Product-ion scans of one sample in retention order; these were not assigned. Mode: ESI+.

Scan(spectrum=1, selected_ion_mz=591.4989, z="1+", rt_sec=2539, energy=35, mz_array=[243.2923, 261.2817, 313.2789, 317.2965, 335.2369, 573.3759], intensity_array=[78, 310, 795, 213, 704, 999])

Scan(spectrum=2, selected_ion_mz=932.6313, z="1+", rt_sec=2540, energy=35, mz_array=[491.1614, 573.4747, 574.5070, 591.3120, 592.2635, 609.5536, 653.4581, 655.5532, 656.7023, 681.2808, 683.6414, 738.7203, 771.7441, 778.8104, 876.0424, 897.7291, 899.4866, 904.9545, 913.2545, 914.1476, 915.2467], intensity_array=[74, 447, 53, 999, 60, 56, 622, 278, 111, 368, 191, 74, 209, 45, 78, 44, 65, 132, 48, 49, 129])

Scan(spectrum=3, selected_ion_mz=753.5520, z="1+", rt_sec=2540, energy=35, mz_array=[309.3131, 361.0767, 387.2830, 439.6584, 461.0936, 479.2668, 527.4079, 563.5410, 577.4666, 578.5997, 591.8057, 624.7008, 641.4142, 657.4390, 661.3013, 663.4792, 675.3931, 677.4687, 697.1139, 699.5184, 708.0991, 709.0190, 717.1819, 721.1065, 733.5776, 734.4086, 735.2477, 735.8812], intensity_array=[61, 75, 107, 80, 314, 107, 120, 70, 111, 60, 142, 83, 86, 94, 84, 75, 316, 67, 87, 372, 75, 82, 258, 99, 212, 184, 999, 60])

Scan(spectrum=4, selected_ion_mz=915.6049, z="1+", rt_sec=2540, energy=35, mz_array=[381.1661, 391.2762, 397.2977, 526.4417, 609.9512, 617.1922, 658.1980, 659.5408, 673.7953, 722.4778, 744.6089, 752.6723, 761.8102, 768.6228, 782.8024, 787.3828, 852.2889, 855.6494, 868.3122, 869.5233, 882.9974, 897.5881], intensity_array=[75, 123, 279, 68, 417, 46, 97, 194, 240, 121, 170, 181, 214, 169, 232, 156, 113, 161, 371, 238, 142, 999])

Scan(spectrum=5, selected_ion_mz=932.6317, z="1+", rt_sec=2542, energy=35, mz_array=[313.3423, 335.2593, 573.4376, 591.1801, 735.3103], intensity_array=[188, 205, 380, 999, 71])

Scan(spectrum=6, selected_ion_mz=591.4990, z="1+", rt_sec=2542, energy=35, mz_array=[243.2628, 261.2817, 313.2600, 317.2867, 335.2620, 573.3392], intensity_array=[67, 282, 624, 157, 565, 999])

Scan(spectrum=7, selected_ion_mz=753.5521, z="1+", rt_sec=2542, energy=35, mz_array=[251.1949, 313.1869, 314.8847, 379.4631, 382.2289, 399.0765, 405.2634, 409.1517, 461.7079, 472.4510, 479.3636, 505.0706, 536.5798, 548.4725, 556.2946, 591.5157, 601.1254, 658.2847, 668.5506, 685.3235, 693.5469, 699.4620, 703.4301, 717.4377, 729.7844, 733.8961, 734.7700, 735.5611], intensity_array=[87, 76, 90, 94, 60, 55, 292, 87, 71, 113, 137, 62, 76, 90, 95, 147, 67, 94, 123, 63, 63, 159, 115, 338, 53, 114, 199, 999])

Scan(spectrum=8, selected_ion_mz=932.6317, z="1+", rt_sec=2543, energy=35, mz_array=[335.2459, 491.5145, 521.5540, 573.3292, 574.6122, 591.2715, 592.3976, 615.3169, 634.5628, 641.2722, 651.6653, 653.2287, 654.4616, 655.5513, 661.6411, 681.5432, 683.4807, 684.5728, 729.2557, 753.4509, 771.3593, 869.7568, 873.6983, 874.7896, 897.1713, 914.4178, 915.4749, 916.3608], intensity_array=[324, 63, 75, 313, 57, 999, 115, 76, 59, 121, 50, 170, 133, 170, 61, 447, 384, 74, 142, 58, 145, 104, 82, 71, 60, 82, 149, 46])

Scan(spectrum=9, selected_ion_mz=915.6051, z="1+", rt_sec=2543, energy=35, mz_array=[355.2047, 365.1459, 419.4667, 545.5874, 552.5889, 567.6102, 591.5184, 632.9899, 651.5973, 665.4143, 671.3881, 696.0131, 727.6839, 750.1369, 751.2351, 768.9443, 784.4451, 806.4545, 823.3618, 829.3820, 850.0192, 855.3222, 869.5887, 870.9145, 896.9573], intensity_array=[619, 459, 464, 383, 676, 621, 446, 420, 542, 778, 211, 999, 561, 593, 744, 715, 522, 247, 388, 770, 190, 209, 662, 631, 559])

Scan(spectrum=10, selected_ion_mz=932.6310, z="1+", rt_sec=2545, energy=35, mz_array=[313.3084, 335.3847, 369.2036, 371.2047, 491.3334, 493.4325, 573.5562, 574.4182, 591.0815, 591.8853, 592.5249, 631.2141, 633.5338, 653.4459, 654.4146, 655.3725, 681.2772, 682.3886, 683.5872, 693.3138, 697.3591, 745.4059, 771.6467, 797.2372, 815.7667, 912.5519, 914.5928, 915.3242], intensity_array=[142, 231, 85, 150, 135, 162, 231, 122, 999, 215, 166, 92, 99, 413, 160, 737, 992, 353, 215, 98, 100, 208, 322, 89, 78, 88, 165, 329])

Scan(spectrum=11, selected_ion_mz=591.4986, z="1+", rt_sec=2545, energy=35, mz_array=[243.2961, 261.2657, 313.2620, 317.2410, 335.2558, 573.4084], intensity_array=[79, 298, 640, 197, 602, 999])

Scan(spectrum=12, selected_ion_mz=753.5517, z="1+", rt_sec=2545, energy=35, mz_array=[263.2914, 313.1866, 339.1837, 361.0992, 363.3650, 369.2683, 405.2665, 435.7755, 443.2115, 461.2488, 497.0809, 507.6037, 527.3044, 586.5732, 601.1463, 623.3071, 652.4279, 657.5170, 675.3669, 687.3998, 689.5963, 693.3499, 699.7264, 717.4297, 721.0678, 732.3723, 735.3039, 736.1548], intensity_array=[98, 64, 73, 43, 47, 117, 81, 50, 74, 113, 92, 44, 129, 49, 46, 79, 54, 49, 222, 78, 111, 91, 71, 98, 72, 133, 999, 93])

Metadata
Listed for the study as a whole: Physcomitrium patens, blank sample
Mass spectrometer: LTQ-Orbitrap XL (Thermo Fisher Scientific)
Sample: treatment: 18O treatment; strain: Gransden; organism: Physcomitrium patens; tissue: gametophore
Data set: Physcomitrella patens metabolite analysis using stable isotopes
